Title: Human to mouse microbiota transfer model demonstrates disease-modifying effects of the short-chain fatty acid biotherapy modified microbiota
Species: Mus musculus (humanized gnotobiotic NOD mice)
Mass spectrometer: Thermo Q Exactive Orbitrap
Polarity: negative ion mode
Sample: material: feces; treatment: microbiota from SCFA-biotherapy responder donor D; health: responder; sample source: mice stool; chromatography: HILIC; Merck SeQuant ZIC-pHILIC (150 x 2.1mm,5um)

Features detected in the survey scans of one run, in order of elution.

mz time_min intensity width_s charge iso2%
371.097 11.40 5.1e5 17 - -
230.103 11.40 4.0e5 38 - -
273.133 11.40 3.9e5 17 - -
229.083 11.42 6.6e5 17 - -
127.040 11.42 3.1e5 58 - -
282.029 11.43 5.8e5 15 - -
219.087 11.43 5.6e5 30 - -
311.136 11.43 2.7e5 27 - -
288.072 11.43 2.6e5 34 - -
94.980 11.45 1.7e6 27 - -
302.136 11.45 8.4e5 30 - -
257.066 11.45 7.4e5 20 - -
155.046 11.45 4.8e5 27 - -
185.093 11.46 1.1e6 18 - -
270.110 11.46 4.7e5 14 - -
217.018 11.46 2.9e5 15 - -
169.018 11.48 3.9e5 15 - -
218.076 11.48 3.5e5 21 - -
275.125 11.48 2.6e5 22 - -
209.012 11.50 6.7e5 28 - -
236.023 11.50 3.0e5 14 - -
161.045 11.51 2.2e6 32 - -
232.082 11.51 1.1e6 50 - -
389.172 11.51 1.1e6 19 1 -
292.050 11.51 8.4e5 14 - -
219.078 11.51 3.8e5 19 - -
239.067 11.51 3.5e5 17 - -
327.072 11.53 2.1e6 17 1 -
175.061 11.53 2.0e6 43 - -
204.087 11.53 1.1e6 24 - -
313.104 11.53 7.2e5 19 - -
267.047 11.54 8.0e5 14 - -
204.051 11.54 4.8e5 31 - -
509.093 11.54 2.6e5 19 - -
172.061 11.56 1.0e6 19 - -
740.493 11.56 5.3e5 25 1 -
199.025 11.56 2.9e5 19 - -
235.072 11.56 2.8e5 21 - -
514.324 11.57 2.0e6 27 1 -
202.036 11.57 4.2e5 11 - -
238.095 11.57 2.9e5 15 - -
195.039 11.57 2.7e5 17 - -
216.113 11.60 2.2e6 17 - -
171.041 11.60 1.6e6 18 - -
343.163 11.60 1.1e6 19 1 -
197.045 11.60 9.7e5 20 - -
124.991 11.60 4.9e5 13 - -
187.025 11.60 3.8e5 29 - -
296.100 11.62 5.0e5 17 - -
121.029 11.62 4.7e5 24 - -
138.067 11.62 4.0e5 14 - -
283.078 11.63 2.0e6 14 - -
253.035 11.63 1.9e6 15 1 -
225.064 11.63 9.5e5 17 - -
256.167 11.63 5.3e5 15 - -
403.104 11.63 4.6e5 20 - -
154.062 11.65 6.5e5 68 - -
198.088 11.65 5.5e5 18 - -
455.166 11.66 5.4e5 24 1 -
285.094 11.66 4.7e5 16 - -
308.135 11.66 3.2e5 25 - -
194.075 11.66 3.1e5 31 - -
202.120 11.66 2.6e5 18 - -
205.072 11.68 1.6e6 44 - -
147.030 11.68 9.7e5 16 - -
223.072 11.68 3.6e5 18 - -
371.145 11.68 3.0e5 35 - -
160.098 11.68 2.8e5 13 - -
129.019 11.70 5.9e5 20 - -
167.035 11.70 4.1e5 19 - -
187.109 11.71 5.7e5 19 - -
256.059 11.71 5.4e5 20 - -
407.166 11.71 2.9e5 18 - -
180.066 11.73 3.2e5 22 - -
222.098 11.74 1.4e6 16 - -
235.082 11.74 6.5e5 56 - -
217.036 11.74 6.2e5 18 - -
511.178 11.74 4.2e5 27 - -
116.035 11.74 2.7e5 14 - -
233.010 11.74 2.6e5 14 - -
153.039 11.76 2.5e6 17 - -
172.991 11.76 9.0e5 20 - -
347.146 11.76 7.9e5 21 - -
164.035 11.76 2.8e5 15 - -
263.023 11.76 2.5e5 34 - -
367.150 11.77 2.6e5 25 - -
204.030 11.79 8.9e5 20 - -
133.051 11.79 5.0e5 30 - -
344.080 11.79 3.0e5 29 - -
355.198 11.80 2.9e5 28 - -
173.008 11.82 1.4e6 15 - -
318.083 11.82 8.8e5 20 - -
274.141 11.82 6.9e5 17 - -
153.541 11.82 4.5e5 14 - -
306.119 11.82 4.1e5 85 - -
339.192 11.82 2.8e5 17 - -
346.162 11.83 7.4e5 26 - -
322.115 11.83 6.4e5 29 - -
329.147 11.83 5.9e5 18 - -
243.145 11.83 5.2e5 15 - -
213.000 11.83 4.2e5 17 - -
258.109 11.83 3.7e5 43 - -
298.092 11.83 3.3e5 28 - -
326.060 11.83 2.6e5 9 - -
235.008 11.83 2.6e5 14 - -
94.980 11.85 1.7e6 29 - -
273.109 11.85 1.4e6 70 - -
225.099 11.85 8.1e5 17 - -
237.040 11.85 3.3e5 28 - -
216.088 11.86 1.1e6 61 - -
152.996 11.86 4.0e5 15 - -
178.072 11.86 3.4e5 17 - -
277.039 11.86 3.2e5 14 - -
229.108 11.86 3.1e5 15 - -
343.122 11.86 2.9e5 16 - -
171.077 11.86 2.8e5 17 - -
220.039 11.88 1.9e6 14 - -
311.076 11.88 1.1e6 21 - -
189.040 11.88 4.0e5 23 - -
349.162 11.88 3.7e5 20 - -
264.060 11.88 2.7e5 17 - -
435.113 11.88 2.6e5 15 - -
259.082 11.89 1.3e6 24 - -
373.173 11.89 9.7e5 69 1 -
174.041 11.89 4.5e5 26 - -
387.188 11.89 4.5e5 71 - -
181.072 11.89 2.9e5 6 - -
317.081 11.91 6.2e5 15 - -
234.038 11.91 4.3e5 19 - -
374.070 11.91 3.9e5 21 - -
182.997 11.91 3.7e5 15 - -
251.077 11.92 1.4e6 48 - -
203.067 11.92 7.2e5 29 - -
431.082 11.92 6.1e5 29 - -
113.036 11.92 2.6e5 30 - -
292.092 11.94 1.4e6 16 - -
181.064 11.94 3.6e5 12 - -
319.115 11.94 3.3e5 17 - -
290.115 11.94 3.3e5 18 - -
342.117 11.96 1.2e6 20 - -
311.137 11.96 4.6e5 14 - -
204.037 11.96 4.4e5 11 - -
432.150 11.96 3.8e5 27 - -
290.054 11.96 3.7e5 13 - -
121.050 11.96 3.0e5 16 - -
414.246 11.96 2.7e5 18 - -
195.066 11.96 2.5e5 21 - -
312.069 11.97 9.0e5 25 - -
293.088 11.97 5.1e5 93 - -
363.108 11.97 4.9e5 11 - -
175.072 11.99 1.1e6 29 - -
250.039 11.99 6.4e5 17 - -
308.997 11.99 4.6e5 14 - -
178.051 11.99 3.6e5 16 - -
119.050 12.00 5.5e5 17 - -
366.139 12.00 3.4e5 22 - -
215.092 12.02 1.3e6 71 - -
243.124 12.02 1.2e6 52 - -
243.025 12.02 9.9e5 11 - -
146.082 12.02 5.2e5 16 - -
286.188 12.02 4.1e5 26 - -
187.061 12.03 5.5e5 26 - -
317.099 12.03 3.5e5 27 - -
232.028 12.03 3.4e5 18 - -
150.055 12.03 2.5e5 26 - -
173.082 12.05 1.7e6 27 - -
205.035 12.05 8.3e5 19 - -
305.021 12.05 5.3e5 15 - -
399.152 12.05 5.0e5 51 - -
176.035 12.05 4.8e5 14 - -
332.147 12.05 4.8e5 79 - -
271.094 12.05 4.3e5 19 - -
258.182 12.05 4.2e5 30 - -
243.062 12.05 3.5e5 18 - -
257.103 12.05 2.9e5 76 - -
135.045 12.06 5.1e5 25 - -
237.061 12.06 4.6e5 25 - -
415.184 12.06 4.2e5 15 - -
206.067 12.06 3.7e5 25 - -
149.056 12.06 3.0e5 18 - -
420.161 12.06 2.6e5 11 - -
240.054 12.08 6.3e5 20 - -
215.140 12.08 5.9e5 16 - -
147.066 12.08 5.4e5 18 - -
162.077 12.09 4.3e5 15 - -
359.229 12.09 4.3e5 16 - -
240.087 12.09 4.2e5 43 - -
94.980 12.11 2.0e6 21 - -
102.056 12.11 3.6e5 19 - -
244.046 12.12 1.9e6 14 1 -
328.116 12.12 5.8e5 28 1 -
412.018 12.12 3.4e5 17 - -
161.009 12.12 3.0e5 15 - -
160.040 12.12 2.9e5 19 - -
162.031 12.14 1.1e6 23 - -
186.076 12.14 7.0e5 30 - -
361.127 12.14 5.8e5 16 - -
308.101 12.14 5.6e5 22 - -
180.052 12.14 3.7e5 15 - -
321.081 12.14 3.3e5 101 - -
372.026 12.15 2.7e6 16 1 -
213.077 12.15 4.8e5 32 1 -
316.115 12.15 4.7e5 21 - -
185.057 12.15 3.2e5 41 - -
370.135 12.15 3.0e5 20 - -
276.109 12.17 1.1e6 41 - -
299.100 12.17 5.4e5 16 - -
277.116 12.17 4.6e5 19 - -
192.042 12.17 3.3e5 26 - -
269.126 12.17 2.7e5 15 - -
356.128 12.17 2.6e5 13 - -
377.192 12.18 2.9e5 26 - -
203.092 12.20 2.2e6 24 1 -
190.054 12.20 7.8e5 16 - -
244.094 12.20 6.4e5 17 - -
410.045 12.20 3.5e5 47 - -
233.028 12.20 3.2e5 27 - -
237.088 12.21 7.9e5 24 - -
295.088 12.21 6.8e5 21 - -
128.072 12.23 1.5e6 15 - -
151.050 12.23 6.5e5 17 - -
218.994 12.23 5.4e5 14 - -
246.109 12.23 5.0e5 37 - -
149.058 12.23 4.3e5 15 - -
149.066 12.23 3.0e5 22 - -
569.114 12.24 1.3e6 18 1 -
222.098 12.24 7.2e5 17 - -
149.026 12.24 3.3e5 15 - -
409.042 12.26 2.3e6 48 - -
389.057 12.26 1.6e6 31 - -
316.066 12.26 6.0e5 20 - -
219.051 12.26 5.7e5 39 - -
431.023 12.26 5.3e5 45 - -
284.054 12.26 4.9e5 16 2 -
333.145 12.26 3.8e5 15 - -
361.093 12.26 3.1e5 12 - -
111.020 12.26 3.0e5 19 - -
387.111 12.26 2.7e5 8 - -
381.028 12.27 1.1e6 19 - -
383.025 12.27 6.4e5 20 - -
125.900 12.27 5.9e5 262 - -
202.083 12.27 4.3e5 36 - -
385.023 12.27 4.1e5 21 - -
345.080 12.27 3.7e5 24 - -
207.008 12.27 2.7e5 14 - -
145.062 12.29 7.1e5 23 - -
181.018 12.29 5.8e5 16 - -
258.062 12.29 5.2e5 19 - -
385.092 12.29 4.3e5 16 - -
268.013 12.29 3.9e5 19 - -
152.002 12.29 2.9e5 11 - -
176.056 12.31 6.0e5 17 - -
386.240 12.31 4.0e5 17 - -
195.030 12.31 3.3e5 23 - -
247.093 12.31 2.6e5 26 - -
239.115 12.32 8.6e5 18 - -
171.041 12.32 6.9e5 24 - -
204.051 12.32 5.5e5 31 - -
201.051 12.32 3.2e5 17 - -
326.088 12.32 2.9e5 29 - -
346.126 12.32 2.8e5 26 - -
275.077 12.34 2.0e6 21 1 -
216.099 12.34 1.3e6 42 - -
188.093 12.34 5.2e5 44 - -
160.061 12.35 1.6e6 28 - -
205.083 12.35 7.9e5 32 - -
397.160 12.35 7.9e5 24 1 -
219.031 12.35 4.7e5 12 - -
372.224 12.35 4.2e5 20 - -
143.046 12.35 3.0e5 18 - -
122.085 12.37 1.5e6 15 - -
263.056 12.37 1.3e6 20 - -
511.085 12.37 8.6e5 15 1 -
171.029 12.37 8.3e5 24 - -
259.071 12.37 6.8e5 15 - -
344.080 12.37 3.3e5 28 - -
261.097 12.37 2.6e5 36 - -
180.059 12.38 8.1e5 36 - -
387.079 12.38 2.5e5 12 - -
320.099 12.40 8.1e5 43 1 -
356.031 12.40 3.5e5 10 - -
216.060 12.41 4.9e5 15 - -
254.078 12.43 1.4e6 19 1 -
233.103 12.43 1.3e6 43 - -
401.168 12.43 1.1e6 41 - -
278.088 12.43 6.9e5 29 - -
294.903 12.43 5.4e5 31 - -
152.986 12.43 5.3e5 15 - -
172.024 12.43 4.0e5 17 - -
209.046 12.43 2.8e5 23 - -
187.109 12.44 2.2e6 15 - -
283.068 12.44 8.0e5 13 - -
209.091 12.44 3.4e5 14 - -
264.060 12.44 3.0e5 13 - -
461.188 12.46 2.8e5 30 - -
315.120 12.46 2.8e5 44 - -
94.980 12.47 1.9e6 9 - -
228.932 12.47 1.7e6 87 - -
338.109 12.47 3.3e5 21 - -
140.978 12.49 1.3e6 110 - -
276.059 12.49 3.6e5 17 - -
185.093 12.49 3.5e5 26 - -
178.044 12.49 2.6e5 19 - -
150.042 12.50 1.7e6 16 - -
136.088 12.50 1.2e6 18 - -
245.067 12.50 1.0e6 35 - -
227.067 12.50 4.7e5 21 - -
449.129 12.50 3.8e5 25 - -
341.147 12.50 2.9e5 17 - -
200.068 12.52 2.1e6 18 - -
185.012 12.52 2.0e6 14 - -
242.114 12.52 9.7e5 20 - -
239.103 12.52 3.5e5 24 - -
145.983 12.52 3.3e5 92 - -
144.103 12.52 3.0e5 10 - -
346.178 12.52 2.7e5 15 - -
184.061 12.53 4.4e5 19 - -
217.119 12.53 4.3e5 15 - -
137.035 12.53 3.5e5 25 - -
192.981 12.53 2.6e5 12 - -
162.960 12.55 2.3e6 89 - -
180.078 12.55 2.1e6 25 1 -
228.099 12.55 1.2e6 17 1 -
227.005 12.55 6.4e5 13 - -
200.984 12.55 3.3e5 15 - -
332.110 12.56 3.4e5 30 - -
385.161 12.56 3.3e5 26 - -
377.156 12.56 3.3e5 28 - -
206.950 12.58 1.4e6 81 - -
300.120 12.58 6.3e5 35 - -
365.136 12.58 5.9e5 25 - -
202.060 12.58 4.9e5 26 - -
244.021 12.58 4.3e5 22 - -
679.357 12.58 4.0e5 14 - -
334.896 12.58 3.7e5 13 - -
346.113 12.58 2.9e5 10 - -
191.019 12.59 1.1e6 15 - -
249.005 12.59 1.0e6 16 - -
258.098 12.59 7.6e5 58 - -
159.041 12.59 5.9e5 19 - -
144.958 12.59 4.6e5 15 - -
364.116 12.59 3.5e5 14 - -
132.535 12.59 2.7e5 46 - -
132.030 12.61 5.7e5 15 - -
174.968 12.61 3.2e5 18 - -
243.098 12.61 2.8e5 66 - -
197.056 12.61 2.7e5 28 - -
227.014 12.62 9.3e5 6 - -
243.049 12.62 7.9e5 32 - -
288.072 12.62 6.5e5 44 - -
359.193 12.62 4.1e5 20 - -
314.086 12.62 3.8e5 21 - -
160.040 12.62 2.9e5 17 - -
94.980 12.64 1.8e6 9 - -
158.082 12.64 1.7e6 32 - -
289.140 12.64 8.3e5 33 - -
360.160 12.64 8.2e5 24 - -
268.082 12.64 4.8e5 29 - -
227.000 12.64 4.8e5 15 - -
182.013 12.64 4.7e5 14 - -
277.086 12.64 4.7e5 15 - -
312.192 12.64 4.2e5 20 - -
213.088 12.64 4.0e5 25 - -
234.098 12.64 3.4e5 11 - -
325.101 12.64 3.0e5 17 - -
252.087 12.64 2.6e5 27 - -
220.082 12.65 6.9e5 30 - -
287.125 12.65 5.8e5 29 - -
314.070 12.65 5.1e5 18 - -
320.173 12.65 5.0e5 17 - -
158.046 12.65 4.3e5 33 - -
470.265 12.65 3.5e5 19 - -
162.019 12.65 3.4e5 11 - -
304.066 12.65 2.8e5 20 - -
287.052 12.67 8.4e5 15 - -
352.043 12.67 7.4e5 15 - -
381.139 12.67 7.0e5 21 - -
296.100 12.67 3.7e5 22 - -
228.062 12.67 3.2e5 26 - -
339.095 12.67 3.1e5 13 - -
192.059 12.67 2.9e5 12 - -
168.078 12.68 1.3e6 15 - -
120.070 12.68 6.8e5 17 - -
160.098 12.68 4.3e5 16 - -
406.074 12.68 3.2e5 97 - -
271.130 12.70 1.9e6 18 1 -
266.078 12.70 9.9e5 44 - -
297.121 12.70 8.2e5 15 - -
292.166 12.70 4.4e5 16 - -
208.070 12.70 2.7e5 16 - -
308.135 12.70 2.6e5 28 - -
286.188 12.71 1.8e6 22 - -
203.067 12.71 1.7e6 30 1 -
214.072 12.71 6.6e5 66 - -
343.103 12.71 2.9e5 52 - -
201.077 12.73 7.2e5 50 - -
199.028 12.73 6.7e5 24 - -
283.093 12.73 5.9e5 20 - -
218.103 12.73 4.6e5 29 - -
370.125 12.73 2.6e5 20 - -
